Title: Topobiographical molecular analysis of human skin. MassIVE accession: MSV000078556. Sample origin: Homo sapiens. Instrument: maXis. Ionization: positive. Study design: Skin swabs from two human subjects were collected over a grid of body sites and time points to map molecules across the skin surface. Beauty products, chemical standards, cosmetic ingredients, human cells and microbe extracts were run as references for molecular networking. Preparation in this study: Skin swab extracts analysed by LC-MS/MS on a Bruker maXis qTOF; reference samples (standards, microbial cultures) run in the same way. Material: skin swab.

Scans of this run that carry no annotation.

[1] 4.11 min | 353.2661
> 137.129 (211)
> 163.071 (187)
> 175.109 (179)
> 187.115 (187)
> 199.113 (179)
> 214.085 (179)
> 236.082 (179)
> 237.168 (179)
> 255.075 (187)
> 261.179 (228)
> 287.122 (187)
> 289.115 (260)
> 343.204 (195)
> 351.213 (1000)

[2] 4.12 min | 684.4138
> 155.070 (223)
> 173.079 (832)
> 217.106 (304)
> 261.131 (310)
> 323.170 (391)
> 353.230 (1000)
> 354.235 (304)
> 433.206 (772)
> 443.200 (391)
> 451.213 (239)
> 539.259 (223)
> 649.301 (772)
> 650.313 (250)
> 667.313 (332)

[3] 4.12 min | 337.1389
> 91.054 (706)
> 99.080 (676)
> 111.041 (676)
> 151.144 (676)
> 155.105 (735)
> 158.108 (676)
> 182.107 (765)
> 207.054 (706)
> 213.992 (853)
> 221.117 (1000)
> 236.012 (735)
> 241.128 (706)
> 273.180 (676)
> 321.176 (676)

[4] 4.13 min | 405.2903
> 125.096 (65)
> 171.102 (116)
> 189.111 (85)
> 217.144 (223)
> 227.128 (171)
> 228.130 (42)
> 245.138 (260)
> 246.142 (44)
> 369.228 (225)
> 370.231 (41)
> 387.238 (1000)
> 388.241 (316)
> 403.232 (31)

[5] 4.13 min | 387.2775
> 125.095 (687)
> 142.074 (597)
> 153.088 (448)
> 171.100 (1000)
> 222.100 (433)
> 225.118 (418)
> 227.125 (687)
> 245.071 (597)
> 267.193 (522)
> 313.201 (612)
> 336.125 (418)
> 345.170 (463)
> 367.244 (612)
> 369.225 (747)

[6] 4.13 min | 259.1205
> 89.081 (422)
> 106.091 (406)
> 111.077 (438)
> 121.102 (344)
> 125.094 (391)
> 133.007 (360)
> 163.076 (375)
> 164.081 (734)
> 199.171 (1000)
> 201.127 (375)
> 217.048 (406)
> 240.125 (375)
> 242.219 (360)
> 251.086 (391)

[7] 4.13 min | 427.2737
> 159.082 (279)
> 159.122 (349)
> 209.056 (314)
> 209.162 (314)
> 227.139 (302)
> 229.145 (314)
> 233.150 (314)
> 271.071 (349)
> 321.114 (360)
> 363.218 (291)
> 373.184 (291)
> 390.266 (349)
> 425.216 (1000)
> 425.254 (547)

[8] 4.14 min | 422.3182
> 135.042 (115)
> 160.064 (104)
> 174.047 (104)
> 185.113 (108)
> 217.144 (227)
> 227.130 (257)
> 245.139 (130)
> 261.112 (138)
> 313.203 (112)
> 369.228 (186)
> 387.237 (1000)
> 388.241 (152)
> 419.223 (212)
> 420.243 (152)

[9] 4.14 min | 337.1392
> 117.013 (510)
> 117.071 (470)
> 151.095 (490)
> 209.157 (510)
> 214.242 (510)
> 230.060 (549)
> 260.935 (510)
> 280.127 (451)
> 292.123 (451)
> 314.152 (510)
> 321.186 (451)
> 335.141 (470)
> 335.184 (922)
> 335.220 (1000)

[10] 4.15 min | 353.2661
> 105.034 (260)
> 117.071 (260)
> 123.119 (260)
> 128.063 (281)
> 151.111 (250)
> 167.038 (250)
> 203.100 (364)
> 236.095 (260)
> 243.117 (323)
> 259.213 (250)
> 271.205 (292)
> 333.159 (250)
> 351.176 (344)
> 351.209 (1000)

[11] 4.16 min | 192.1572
> 91.055 (298)
> 92.061 (115)
> 93.071 (115)
> 105.030 (130)
> 107.084 (202)
> 117.067 (115)
> 118.062 (111)
> 119.050 (1000)
> 120.053 (125)
> 134.050 (125)
> 136.063 (139)
> 165.050 (115)
> 167.974 (192)
> 172.091 (115)

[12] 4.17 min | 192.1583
> 91.053 (85)
> 96.993 (41)
> 100.073 (50)
> 107.085 (48)
> 119.049 (1000)
> 120.052 (108)
> 133.100 (46)
> 134.106 (41)
> 135.118 (54)
> 145.049 (48)
> 149.963 (46)
> 161.055 (48)
> 167.982 (50)
> 170.055 (41)

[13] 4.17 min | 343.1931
> 94.046 (73)
> 105.033 (530)
> 109.099 (68)
> 127.057 (63)
> 163.074 (1000)
> 164.079 (210)
> 213.045 (61)
> 247.120 (61)
> 263.201 (63)
> 267.156 (106)
> 267.183 (66)
> 289.185 (66)
> 291.036 (68)
> 311.100 (61)

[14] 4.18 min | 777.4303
> 119.085 (1000)
> 129.097 (778)
> 145.099 (711)
> 157.101 (711)
> 208.105 (800)
> 278.157 (689)
> 291.143 (711)
> 332.280 (844)
> 357.136 (800)
> 438.171 (867)
> 473.201 (756)
> 531.340 (689)
> 756.099 (711)
> 775.391 (911)

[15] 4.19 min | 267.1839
> 137.134 (675)
> 149.056 (1000)
> 153.017 (575)
> 156.047 (600)
> 158.083 (625)
> 178.073 (725)
> 184.095 (650)
> 205.167 (675)
> 230.118 (600)
> 231.137 (675)
> 245.152 (650)
> 248.126 (675)
> 249.112 (650)
> 257.114 (750)

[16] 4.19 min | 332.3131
> 105.033 (232)
> 141.104 (70)
> 149.059 (1000)
> 150.062 (202)
> 153.093 (65)
> 175.074 (70)
> 219.000 (65)
> 238.109 (73)
> 259.175 (97)
> 290.138 (67)
> 295.218 (73)
> 296.258 (141)
> 314.267 (331)
> 330.259 (129)

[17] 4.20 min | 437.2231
> 105.069 (118)
> 133.097 (99)
> 225.118 (99)
> 226.083 (124)
> 235.134 (220)
> 293.140 (110)
> 317.138 (129)
> 377.159 (1000)
> 378.165 (207)
> 401.207 (116)
> 435.162 (174)
> 435.192 (179)
> 435.242 (187)
> 435.271 (314)

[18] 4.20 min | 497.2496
> 134.073 (39)
> 145.104 (63)
> 153.098 (44)
> 163.076 (44)
> 259.093 (267)
> 260.090 (54)
> 261.109 (1000)
> 262.112 (109)
> 276.129 (44)
> 337.111 (51)
> 377.152 (56)
> 437.176 (45)
> 495.214 (69)
> 495.258 (56)

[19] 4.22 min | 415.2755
> 97.098 (242)
> 125.096 (217)
> 135.079 (208)
> 171.101 (256)
> 175.114 (135)
> 189.112 (391)
> 227.127 (1000)
> 228.131 (159)
> 245.094 (155)
> 246.146 (121)
> 248.115 (121)
> 261.107 (159)
> 296.091 (140)
> 397.216 (526)

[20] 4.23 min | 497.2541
> 144.072 (49)
> 145.064 (72)
> 167.115 (53)
> 181.062 (47)
> 217.083 (47)
> 259.092 (953)
> 260.095 (199)
> 261.110 (1000)
> 262.112 (78)
> 296.149 (47)
> 355.181 (45)
> 365.279 (45)
> 381.170 (45)
> 437.175 (67)

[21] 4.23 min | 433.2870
> 97.101 (41)
> 125.095 (62)
> 171.101 (111)
> 189.111 (84)
> 227.128 (674)
> 228.130 (54)
> 229.133 (41)
> 245.138 (1000)
> 246.142 (166)
> 397.221 (218)
> 398.223 (57)
> 415.233 (614)
> 416.236 (110)

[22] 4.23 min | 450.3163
> 97.100 (40)
> 107.085 (42)
> 125.096 (68)
> 189.113 (87)
> 227.129 (382)
> 228.131 (61)
> 245.139 (1000)
> 246.141 (156)
> 247.144 (49)
> 397.221 (203)
> 398.229 (84)
> 415.233 (661)
> 416.235 (129)
> 417.229 (48)

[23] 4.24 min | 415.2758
> 97.102 (196)
> 125.095 (312)
> 128.074 (138)
> 137.095 (116)
> 143.105 (151)
> 171.103 (489)
> 172.101 (129)
> 189.113 (1000)
> 190.115 (116)
> 227.126 (891)
> 229.130 (109)
> 259.090 (238)
> 261.111 (540)
> 397.225 (273)

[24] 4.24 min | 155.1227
> 95.050 (59)
> 95.086 (65)
> 99.043 (32)
> 107.085 (37)
> 109.064 (36)
> 109.102 (1000)
> 110.105 (161)
> 113.058 (32)
> 119.085 (45)
> 121.062 (32)
> 137.096 (272)
> 138.099 (52)

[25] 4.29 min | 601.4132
> 107.050 (364)
> 133.086 (117)
> 199.127 (74)
> 261.109 (292)
> 265.168 (74)
> 283.169 (513)
> 284.170 (109)
> 286.179 (104)
> 333.197 (82)
> 337.103 (101)
> 351.220 (74)
> 365.137 (1000)
> 366.138 (146)
> 595.345 (77)

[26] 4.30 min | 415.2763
> 125.096 (336)
> 153.092 (78)
> 171.101 (489)
> 172.106 (99)
> 175.107 (80)
> 189.113 (513)
> 209.118 (90)
> 227.128 (1000)
> 228.131 (161)
> 235.137 (93)
> 261.111 (197)
> 385.126 (73)
> 397.224 (365)
> 398.231 (122)

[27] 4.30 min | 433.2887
> 125.096 (55)
> 171.102 (94)
> 189.111 (85)
> 227.128 (856)
> 228.130 (124)
> 245.138 (599)
> 246.141 (112)
> 397.223 (258)
> 398.225 (71)
> 415.233 (1000)
> 416.237 (264)
> 417.242 (34)

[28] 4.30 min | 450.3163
> 107.084 (49)
> 125.097 (101)
> 189.111 (85)
> 227.127 (644)
> 228.133 (101)
> 245.076 (40)
> 245.140 (509)
> 246.145 (68)
> 333.168 (39)
> 397.223 (192)
> 398.229 (74)
> 415.233 (1000)
> 416.237 (247)
> 417.236 (100)

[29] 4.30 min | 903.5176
> 147.051 (76)
> 227.058 (248)
> 245.071 (184)
> 263.081 (262)
> 271.166 (79)
> 283.081 (181)
> 284.092 (81)
> 292.126 (95)
> 301.096 (310)
> 319.104 (117)
> 471.191 (1000)
> 472.191 (303)
> 475.300 (81)
> 903.527 (98)

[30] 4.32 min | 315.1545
> 105.033 (275)
> 108.051 (60)
> 121.106 (60)
> 139.087 (85)
> 149.059 (1000)
> 150.068 (135)
> 157.052 (64)
> 165.093 (62)
> 207.089 (67)
> 207.143 (96)
> 217.121 (64)
> 228.102 (64)
> 231.114 (60)
> 245.149 (89)

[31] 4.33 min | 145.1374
> 99.076 (157)
> 103.076 (1000)
> 104.079 (101)
> 105.036 (140)
> 107.084 (174)
> 109.102 (208)
> 115.074 (202)
> 117.090 (843)
> 119.086 (146)
> 127.081 (163)
> 127.113 (309)

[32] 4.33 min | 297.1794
> 107.049 (1000)
> 108.053 (180)
> 123.086 (34)
> 132.991 (35)
> 133.066 (113)
> 134.069 (47)
> 171.078 (32)
> 177.086 (33)
> 182.102 (35)
> 209.050 (32)
> 251.102 (48)
> 257.254 (85)
> 276.084 (49)
> 279.160 (34)

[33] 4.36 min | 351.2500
> 147.082 (580)
> 151.078 (460)
> 167.111 (780)
> 176.089 (600)
> 184.119 (560)
> 196.142 (480)
> 205.117 (520)
> 212.131 (460)
> 287.118 (520)
> 294.168 (520)
> 294.219 (480)
> 315.190 (640)
> 333.033 (500)
> 349.198 (1000)

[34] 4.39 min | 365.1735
> 93.069 (492)
> 109.101 (390)
> 137.090 (424)
> 165.088 (441)
> 172.044 (424)
> 191.145 (441)
> 211.027 (492)
> 234.171 (407)
> 284.088 (407)
> 287.115 (407)
> 319.140 (407)
> 351.112 (424)
> 363.178 (441)
> 363.216 (1000)

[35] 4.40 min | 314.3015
> 105.033 (199)
> 124.989 (65)
> 149.060 (1000)
> 150.063 (209)
> 151.068 (67)
> 175.099 (98)
> 189.115 (109)
> 205.093 (65)
> 207.057 (90)
> 210.124 (70)
> 230.115 (70)
> 246.177 (67)
> 259.165 (88)
> 294.215 (103)

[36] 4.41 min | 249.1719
> 105.030 (141)
> 107.086 (147)
> 113.097 (166)
> 123.081 (141)
> 139.031 (147)
> 168.051 (129)
> 174.079 (135)
> 178.105 (166)
> 200.096 (135)
> 217.074 (135)
> 227.055 (141)
> 231.142 (129)
> 232.073 (135)
> 247.129 (1000)

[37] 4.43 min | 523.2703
> 117.070 (605)
> 165.092 (434)
> 227.058 (592)
> 261.104 (447)
> 262.115 (447)
> 281.066 (566)
> 285.104 (368)
> 317.664 (368)
> 385.227 (408)
> 451.319 (474)
> 463.200 (461)
> 520.329 (408)
> 521.259 (710)
> 521.324 (1000)

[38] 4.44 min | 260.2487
> 106.087 (1000)
> 113.059 (77)
> 135.063 (81)
> 141.019 (81)
> 152.103 (77)
> 155.143 (190)
> 188.093 (84)
> 191.074 (92)
> 197.121 (92)
> 199.169 (620)
> 200.172 (120)
> 203.122 (84)
> 217.042 (92)
> 242.212 (243)

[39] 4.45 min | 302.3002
> 111.043 (81)
> 164.083 (87)
> 185.081 (81)
> 203.077 (81)
> 225.115 (84)
> 236.237 (129)
> 241.224 (81)
> 247.095 (81)
> 249.222 (97)
> 254.247 (159)
> 266.247 (1000)
> 267.250 (175)
> 275.063 (81)
> 286.149 (84)

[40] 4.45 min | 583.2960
> 102.071 (431)
> 117.068 (431)
> 124.080 (620)
> 133.086 (1000)
> 146.095 (721)
> 177.115 (773)
> 199.126 (633)
> 221.147 (608)
> 257.156 (355)
> 263.808 (405)
> 523.221 (456)
> 580.295 (367)
> 580.357 (545)
> 583.300 (507)

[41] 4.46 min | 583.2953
> 102.067 (330)
> 133.087 (800)
> 143.084 (540)
> 146.096 (420)
> 155.101 (450)
> 177.115 (350)
> 238.180 (340)
> 296.930 (320)
> 345.172 (470)
> 523.224 (470)
> 567.318 (310)
> 580.356 (400)
> 581.292 (460)
> 581.367 (1000)

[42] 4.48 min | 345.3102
> 91.058 (98)
> 105.033 (410)
> 147.976 (88)
> 153.113 (81)
> 161.097 (92)
> 163.076 (1000)
> 198.096 (88)
> 226.217 (437)
> 227.216 (105)
> 253.123 (92)
> 275.198 (88)
> 291.193 (159)
> 311.215 (159)
> 327.182 (98)

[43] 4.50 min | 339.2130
> 105.031 (75)
> 112.050 (54)
> 119.089 (47)
> 123.077 (43)
> 159.114 (64)
> 164.822 (50)
> 173.120 (45)
> 223.126 (43)
> 274.196 (43)
> 295.230 (59)
> 319.232 (61)
> 336.219 (47)
> 337.105 (1000)
> 337.203 (52)

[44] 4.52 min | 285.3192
> 109.106 (47)
> 121.097 (52)
> 135.121 (43)
> 145.100 (41)
> 149.100 (43)
> 155.107 (66)
> 161.064 (50)
> 181.125 (41)
> 223.138 (48)
> 240.231 (1000)
> 241.234 (159)
> 248.946 (43)
> 274.074 (45)
> 283.144 (72)

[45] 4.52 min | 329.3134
> 91.056 (89)
> 105.034 (380)
> 130.083 (125)
> 137.094 (115)
> 141.132 (82)
> 149.060 (1000)
> 153.128 (102)
> 163.111 (131)
> 167.151 (121)
> 266.245 (121)
> 275.198 (111)
> 310.697 (85)
> 311.160 (102)
> 311.221 (118)

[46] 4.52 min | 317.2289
> 92.061 (86)
> 105.033 (176)
> 111.044 (142)
> 129.053 (199)
> 149.059 (1000)
> 150.064 (169)
> 151.063 (156)
> 168.152 (83)
> 208.105 (86)
> 209.062 (96)
> 243.055 (86)
> 245.155 (89)
> 264.200 (93)
> 281.175 (93)

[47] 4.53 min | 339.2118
> 137.097 (69)
> 145.051 (108)
> 157.084 (64)
> 163.061 (62)
> 169.123 (72)
> 197.185 (62)
> 200.031 (62)
> 209.041 (62)
> 279.166 (62)
> 305.261 (69)
> 310.102 (64)
> 337.103 (1000)
> 337.198 (116)
> 337.240 (95)

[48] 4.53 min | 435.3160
> 119.092 (327)
> 165.088 (297)
> 190.127 (297)
> 227.127 (327)
> 229.145 (871)
> 245.141 (327)
> 246.143 (248)
> 301.152 (267)
> 326.143 (248)
> 329.206 (248)
> 353.234 (257)
> 399.240 (1000)
> 400.245 (376)
> 433.247 (436)

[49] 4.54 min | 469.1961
> 123.081 (250)
> 149.057 (268)
> 173.079 (259)
> 185.128 (312)
> 192.150 (268)
> 205.116 (250)
> 231.099 (348)
> 233.080 (366)
> 261.111 (1000)
> 289.170 (286)
> 435.263 (259)
> 466.253 (714)
> 467.219 (312)
> 467.273 (500)

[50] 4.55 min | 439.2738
> 137.097 (568)
> 151.033 (546)
> 153.097 (682)
> 173.055 (568)
> 203.080 (591)
> 227.094 (546)
> 233.116 (659)
> 261.111 (591)
> 266.163 (546)
> 296.091 (614)
> 305.204 (568)
> 319.662 (637)
> 436.279 (591)
> 437.250 (1000)

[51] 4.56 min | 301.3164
> 113.058 (62)
> 240.232 (1000)
> 241.235 (223)
> 242.238 (47)
> 261.111 (31)

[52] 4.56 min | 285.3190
> 99.078 (90)
> 117.075 (105)
> 135.079 (83)
> 141.014 (90)
> 141.963 (83)
> 147.116 (83)
> 207.143 (90)
> 218.112 (87)
> 235.167 (94)
> 240.233 (1000)
> 241.237 (267)
> 261.147 (87)
> 278.128 (158)
> 283.146 (139)

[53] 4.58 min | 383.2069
> 121.102 (170)
> 125.096 (333)
> 131.081 (170)
> 133.101 (206)
> 215.142 (170)
> 235.173 (170)
> 245.188 (170)
> 257.117 (170)
> 323.147 (1000)
> 324.148 (298)
> 337.168 (184)
> 349.196 (340)
> 359.077 (177)
> 361.156 (206)

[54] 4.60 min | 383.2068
> 121.001 (298)
> 121.103 (319)
> 141.130 (277)
> 229.078 (277)
> 287.233 (319)
> 309.220 (277)
> 323.073 (298)
> 323.143 (1000)
> 324.151 (404)
> 343.163 (319)
> 347.256 (266)
> 374.197 (319)
> 381.188 (266)
> 381.237 (500)

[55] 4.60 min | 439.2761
> 143.104 (551)
> 191.044 (572)
> 217.118 (572)
> 227.163 (633)
> 243.136 (551)
> 259.152 (633)
> 277.164 (531)
> 324.064 (510)
> 333.157 (694)
> 339.146 (510)
> 381.191 (592)
> 421.270 (572)
> 436.275 (1000)
> 437.252 (959)

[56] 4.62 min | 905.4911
> 115.057 (704)
> 125.062 (682)
> 202.134 (613)
> 466.524 (704)
> 473.205 (1000)
> 494.916 (659)
> 509.279 (704)
> 527.251 (750)
> 667.178 (636)
> 671.282 (682)
> 708.867 (727)
> 733.227 (704)
> 738.404 (727)
> 866.407 (636)

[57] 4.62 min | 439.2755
> 91.052 (333)
> 107.084 (295)
> 143.095 (308)
> 167.110 (410)
> 201.130 (333)
> 245.078 (346)
> 246.082 (398)
> 263.085 (333)
> 265.081 (321)
> 296.101 (333)
> 313.117 (321)
> 395.242 (308)
> 405.248 (308)
> 437.247 (1000)

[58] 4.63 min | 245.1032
> 105.071 (800)
> 109.108 (1000)
> 114.134 (800)
> 124.080 (867)
> 125.097 (800)
> 149.098 (1000)
> 180.103 (967)
> 187.085 (934)
> 191.101 (834)
> 204.098 (834)
> 211.137 (934)
> 223.109 (900)
> 231.156 (800)
> 236.107 (834)

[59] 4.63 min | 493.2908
> 117.067 (281)
> 121.038 (293)
> 141.024 (281)
> 141.092 (329)
> 151.113 (293)
> 197.115 (476)
> 237.141 (281)
> 247.061 (293)
> 348.112 (402)
> 369.218 (293)
> 451.108 (317)
> 454.349 (390)
> 475.263 (293)
> 491.264 (1000)

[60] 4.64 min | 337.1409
> 103.021 (77)
> 134.110 (96)
> 159.112 (92)
> 172.015 (96)
> 207.103 (100)
> 217.027 (92)
> 217.062 (80)
> 222.103 (80)
> 256.117 (80)
> 275.119 (80)
> 293.214 (96)
> 295.110 (88)
> 335.177 (192)
> 335.219 (1000)

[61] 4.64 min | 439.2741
> 106.076 (609)
> 106.093 (587)
> 109.029 (696)
> 123.079 (804)
> 135.084 (1000)
> 135.123 (674)
> 169.089 (565)
> 183.171 (587)
> 193.055 (565)
> 213.111 (565)
> 313.134 (631)
> 419.281 (739)
> 425.180 (587)
> 437.262 (674)

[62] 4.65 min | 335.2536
> 90.082 (240)
> 128.114 (270)
> 133.092 (270)
> 149.058 (1000)
> 149.895 (270)
> 150.063 (770)
> 151.065 (270)
> 171.117 (320)
> 202.069 (260)
> 208.065 (250)
> 252.152 (280)
> 261.137 (250)
> 279.228 (380)
> 317.215 (280)

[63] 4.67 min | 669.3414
> 128.061 (681)
> 135.079 (553)
> 169.101 (745)
> 181.094 (553)
> 185.138 (553)
> 211.142 (830)
> 225.145 (595)
> 227.146 (681)
> 337.107 (681)
> 353.197 (1000)
> 482.216 (617)
> 637.424 (702)
> 647.766 (575)
> 667.385 (659)

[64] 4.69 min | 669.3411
> 95.050 (483)
> 121.067 (461)
> 128.060 (461)
> 129.071 (730)
> 141.072 (506)
> 153.066 (697)
> 157.099 (382)
> 169.103 (1000)
> 227.146 (483)
> 288.167 (393)
> 327.157 (438)
> 349.208 (461)
> 365.134 (461)
> 385.239 (427)

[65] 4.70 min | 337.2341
> 111.083 (329)
> 119.084 (259)
> 128.067 (306)
> 133.104 (259)
> 241.199 (271)
> 246.121 (282)
> 249.078 (282)
> 251.112 (353)
> 255.193 (294)
> 267.160 (271)
> 301.212 (412)
> 307.182 (271)
> 317.203 (424)
> 335.218 (1000)

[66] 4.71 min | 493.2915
> 105.069 (906)
> 119.084 (750)
> 167.143 (719)
> 225.100 (750)
> 254.127 (875)
> 291.162 (781)
> 297.191 (781)
> 301.166 (750)
> 386.727 (750)
> 455.257 (969)
> 458.243 (750)
> 473.348 (875)
> 477.302 (750)
> 491.287 (1000)

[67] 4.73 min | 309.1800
> 107.049 (627)
> 119.049 (738)
> 130.038 (540)
> 133.065 (683)
> 137.058 (786)
> 147.042 (691)
> 161.060 (516)
> 162.067 (730)
> 178.078 (730)
> 229.083 (532)
> 235.074 (1000)
> 255.101 (746)
> 267.101 (826)
> 277.119 (968)

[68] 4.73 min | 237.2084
> 105.034 (415)
> 109.064 (89)
> 115.055 (85)
> 119.089 (85)
> 127.111 (93)
> 139.118 (109)
> 143.107 (140)
> 151.112 (167)
> 161.134 (97)
> 162.835 (85)
> 163.075 (1000)
> 164.079 (163)
> 201.170 (105)
> 203.139 (136)

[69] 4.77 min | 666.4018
> 111.044 (167)
> 127.076 (105)
> 137.059 (43)
> 147.081 (46)
> 155.071 (657)
> 156.072 (55)
> 173.083 (103)
> 217.109 (132)
> 227.137 (44)
> 407.206 (44)
> 649.306 (1000)
> 650.304 (417)
> 651.312 (75)
> 664.387 (46)

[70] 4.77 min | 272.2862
> 100.073 (336)
> 100.090 (213)
> 100.929 (205)
> 105.036 (188)
> 133.088 (205)
> 160.076 (197)
> 165.082 (213)
> 182.054 (180)
> 205.125 (213)
> 224.239 (295)
> 239.132 (213)
> 247.230 (262)
> 254.248 (1000)
> 255.249 (434)

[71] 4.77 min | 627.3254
> 173.112 (500)
> 227.124 (615)
> 245.146 (577)
> 251.074 (500)
> 252.131 (500)
> 267.159 (577)
> 294.189 (558)
> 377.292 (673)
> 465.243 (596)
> 577.369 (558)
> 607.344 (577)
> 607.383 (827)
> 625.243 (827)
> 627.326 (1000)

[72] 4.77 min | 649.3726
> 111.043 (264)
> 113.060 (122)
> 127.076 (207)
> 149.098 (64)
> 155.071 (1000)
> 156.073 (147)
> 173.081 (223)
> 217.107 (299)
> 337.102 (215)
> 338.209 (70)
> 344.128 (103)
> 347.196 (61)
> 389.183 (62)
> 605.278 (240)

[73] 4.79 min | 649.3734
> 101.061 (55)
> 111.045 (381)
> 113.059 (152)
> 127.076 (98)
> 129.052 (69)
> 137.062 (44)
> 155.070 (1000)
> 156.074 (118)
> 173.082 (176)
> 217.108 (237)
> 337.103 (81)
> 433.205 (84)
> 605.279 (88)
> 606.280 (44)

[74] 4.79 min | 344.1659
> 105.034 (248)
> 111.042 (73)
> 145.017 (69)
> 155.070 (270)
> 163.026 (73)
> 163.075 (1000)
> 164.078 (175)
> 173.080 (73)
> 240.235 (77)
> 251.085 (305)
> 273.066 (114)
> 283.100 (67)
> 291.088 (96)
> 326.216 (67)

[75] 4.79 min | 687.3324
> 95.047 (650)
> 109.101 (675)
> 144.100 (650)
> 147.116 (975)
> 149.059 (725)
> 173.120 (750)
> 227.135 (1000)
> 256.140 (750)
> 316.181 (725)
> 344.127 (875)
> 365.137 (725)
> 394.736 (700)
> 416.740 (725)
> 441.252 (775)

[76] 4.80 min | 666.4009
> 107.049 (66)
> 111.043 (136)
> 127.071 (77)
> 129.071 (67)
> 155.069 (608)
> 156.075 (88)
> 173.082 (208)
> 217.107 (99)
> 287.164 (66)
> 467.224 (78)
> 468.236 (64)
> 649.306 (1000)
> 650.311 (296)
> 651.317 (72)

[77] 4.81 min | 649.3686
> 101.060 (195)
> 155.071 (295)
> 209.121 (150)
> 218.112 (195)
> 307.145 (180)
> 307.184 (190)
> 309.196 (165)
> 335.221 (580)
> 337.104 (1000)
> 337.222 (155)
> 338.106 (250)
> 605.289 (200)
> 611.339 (155)
> 647.343 (225)

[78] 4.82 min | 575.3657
> 213.113 (396)
> 227.126 (329)
> 261.109 (480)
> 335.217 (251)
> 337.103 (1000)
> 338.110 (258)
> 365.137 (463)
> 369.190 (237)
> 383.206 (463)
> 387.202 (367)
> 388.206 (272)
> 401.216 (534)
> 539.287 (597)
> 557.295 (721)

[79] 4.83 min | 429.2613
> 125.099 (427)
> 157.086 (552)
> 193.123 (396)
> 238.149 (302)
> 299.115 (427)
> 312.125 (323)
> 327.145 (1000)
> 328.155 (646)
> 341.168 (677)
> 371.142 (323)
> 385.158 (344)
> 413.183 (333)
> 413.260 (427)
> 414.259 (365)

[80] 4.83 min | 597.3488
> 123.086 (183)
> 125.061 (303)
> 187.103 (211)
> 207.106 (183)
> 250.089 (190)
> 259.101 (190)
> 305.164 (197)
> 310.214 (246)
> 387.216 (225)
> 551.309 (190)
> 561.337 (197)
> 595.224 (246)
> 595.338 (1000)
> 597.356 (788)

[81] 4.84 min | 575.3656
> 227.128 (721)
> 261.107 (619)
> 337.105 (996)
> 338.111 (307)
> 365.139 (451)
> 387.201 (1000)
> 388.208 (234)
> 401.218 (225)
> 415.232 (484)
> 539.287 (217)
> 541.287 (193)
> 557.297 (303)
> 558.298 (193)
> 573.294 (209)

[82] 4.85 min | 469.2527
> 119.084 (485)
> 147.118 (474)
> 209.082 (289)
> 225.146 (423)
> 261.109 (1000)
> 263.147 (268)
> 278.177 (309)
> 279.120 (247)
> 281.103 (309)
> 301.155 (258)
> 349.163 (340)
> 409.184 (650)
> 435.279 (371)
> 457.749 (247)

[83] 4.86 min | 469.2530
> 105.068 (250)
> 119.086 (214)
> 147.118 (286)
> 148.119 (214)
> 186.127 (174)
> 205.125 (199)
> 233.079 (199)
> 234.080 (179)
> 261.110 (699)
> 269.171 (225)
> 349.168 (214)
> 409.183 (1000)
> 410.184 (286)
> 411.188 (225)

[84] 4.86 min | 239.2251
> 95.085 (90)
> 105.033 (430)
> 121.100 (77)
> 123.079 (62)
> 127.116 (70)
> 133.102 (60)
> 135.123 (62)
> 139.111 (75)
> 159.079 (70)
> 163.075 (1000)
> 164.079 (99)
> 177.090 (70)
> 211.203 (164)
> 212.213 (119)

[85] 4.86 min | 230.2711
> 99.907 (180)
> 105.033 (203)
> 109.061 (187)
> 115.085 (180)
> 120.087 (211)
> 135.118 (234)
> 144.138 (195)
> 174.100 (172)
> 177.090 (203)
> 199.088 (203)
> 208.094 (195)
> 210.158 (336)
> 227.049 (203)
> 228.267 (1000)

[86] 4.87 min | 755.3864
> 130.077 (564)
> 131.081 (613)
> 153.073 (1000)
> 187.108 (645)
> 195.114 (548)
> 251.138 (645)
> 254.158 (597)
> 314.201 (564)
> 419.818 (516)
> 455.197 (871)
> 515.225 (758)
> 575.240 (580)
> 753.301 (548)
> 753.386 (564)

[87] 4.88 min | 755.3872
> 157.100 (359)
> 186.100 (350)
> 195.116 (719)
> 196.113 (320)
> 211.142 (389)
> 253.160 (1000)
> 275.158 (340)
> 365.130 (350)
> 395.190 (311)
> 405.213 (408)
> 435.286 (408)
> 539.585 (311)
> 695.292 (340)
> 752.356 (311)

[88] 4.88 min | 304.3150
> 95.086 (299)
> 113.062 (253)
> 118.091 (333)
> 125.092 (253)
> 169.125 (517)
> 181.084 (276)
> 191.107 (276)
> 219.091 (299)
> 223.118 (276)
> 235.133 (287)
> 247.136 (299)
> 256.265 (1000)
> 265.154 (276)
> 286.263 (276)

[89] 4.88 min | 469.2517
> 111.083 (234)
> 123.119 (243)
> 129.072 (262)
> 151.112 (280)
> 161.994 (280)
> 189.092 (271)
> 203.153 (262)
> 261.111 (1000)
> 316.118 (243)
> 366.694 (243)
> 389.237 (252)
> 437.299 (280)
> 452.321 (280)
> 467.261 (476)

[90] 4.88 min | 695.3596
> 105.069 (979)
> 107.093 (617)
> 123.079 (575)
> 295.179 (617)
> 315.185 (787)
> 359.157 (617)
> 365.139 (1000)
> 450.931 (575)
> 451.049 (575)
> 465.271 (617)
> 475.304 (575)
> 486.285 (596)
> 690.628 (575)
> 693.371 (660)

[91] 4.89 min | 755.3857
> 117.070 (533)
> 129.067 (696)
> 131.088 (446)
> 133.060 (413)
> 155.087 (467)
> 159.117 (467)
> 168.085 (435)
> 195.120 (696)
> 197.124 (391)
> 253.158 (631)
> 373.202 (380)
> 395.180 (456)
> 455.194 (1000)
> 695.287 (489)
